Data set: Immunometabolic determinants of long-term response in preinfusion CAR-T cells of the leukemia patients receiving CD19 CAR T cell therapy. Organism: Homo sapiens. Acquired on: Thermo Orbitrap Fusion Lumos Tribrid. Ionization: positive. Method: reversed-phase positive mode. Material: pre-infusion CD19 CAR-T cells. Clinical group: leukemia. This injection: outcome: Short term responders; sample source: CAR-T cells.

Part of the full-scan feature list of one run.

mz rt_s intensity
424.785 58 1.3e6
164.008 58 1.1e6
403.029 58 1.0e6
124.937 58 7.5e5
258.865 58 1.4e6
402.803 58 1.2e6
260.815 58 1.2e6
518.720 58 1.1e6
260.862 58 9.1e5
578.676 58 8.3e5
516.723 58 7.6e5
344.845 59 1.2e6
358.821 59 7.6e5
191.040 59 6.9e5
322.863 59 6.6e5
520.765 59 5.5e5
300.863 59 5.2e5
578.724 59 3.9e5
462.807 60 1.2e6
118.086 60 1.2e6
126.022 60 7.6e5
289.945 60 3.7e5
522.988 60 2.4e5
644.765 60 9.5e5
278.881 60 9.0e5
786.706 60 5.7e5
582.765 60 5.0e5
143.988 60 4.3e5
560.783 60 4.1e5
420.822 60 4.1e5
214.006 60 3.6e5
409.904 60 2.4e5
183.138 60 1.9e5
170.042 61 1.3e6
524.806 61 1.1e6
192.024 61 1.1e6
862.700 61 8.9e5
764.724 61 6.5e5
240.925 61 6.4e5
982.658 61 5.9e5
244.896 61 4.6e5
884.682 61 4.2e5
153.091 61 4.0e5
638.757 61 4.0e5
127.075 61 3.8e5
333.965 61 3.6e5
280.092 61 3.5e5
120.065 61 3.1e5
1004.641 61 3.1e5
1102.617 61 2.9e5
152.032 61 2.1e5
323.011 61 1.8e5
290.001 61 1.6e5
179.143 61 1.6e5
150.044 61 1.5e5
600.801 61 1.4e6
137.132 61 1.0e6
398.840 61 8.4e5
480.843 61 8.3e5
882.917 61 6.3e5
209.073 61 5.9e5
461.041 61 5.7e5
720.760 61 5.4e5
518.799 61 5.0e5
360.884 61 4.3e5
113.060 61 4.2e5
325.027 61 4.2e5
840.719 61 4.1e5
141.091 61 3.7e5
960.677 61 3.7e5
616.774 61 3.3e5
581.000 61 3.1e5
758.715 61 3.0e5
157.122 61 2.9e5
151.075 61 2.6e5
221.042 61 2.3e5
1080.634 61 2.2e5
127.112 61 2.0e5
444.986 61 2.0e5
102.055 61 2.0e5
167.143 61 2.0e5
664.982 61 1.9e5
463.038 61 1.8e5
384.870 61 1.6e5
155.143 61 1.5e5
1058.653 61 1.5e5
1178.613 61 1.5e5
762.958 62 1.0e6
162.112 62 8.6e5
113.034 62 8.4e5
297.159 62 6.9e5
132.065 62 5.3e5
131.052 62 4.7e5
419.056 62 4.2e5
860.935 62 4.2e5
165.076 62 4.2e5
111.044 62 3.7e5
506.172 62 3.6e5
818.737 62 3.5e5
980.893 62 3.4e5
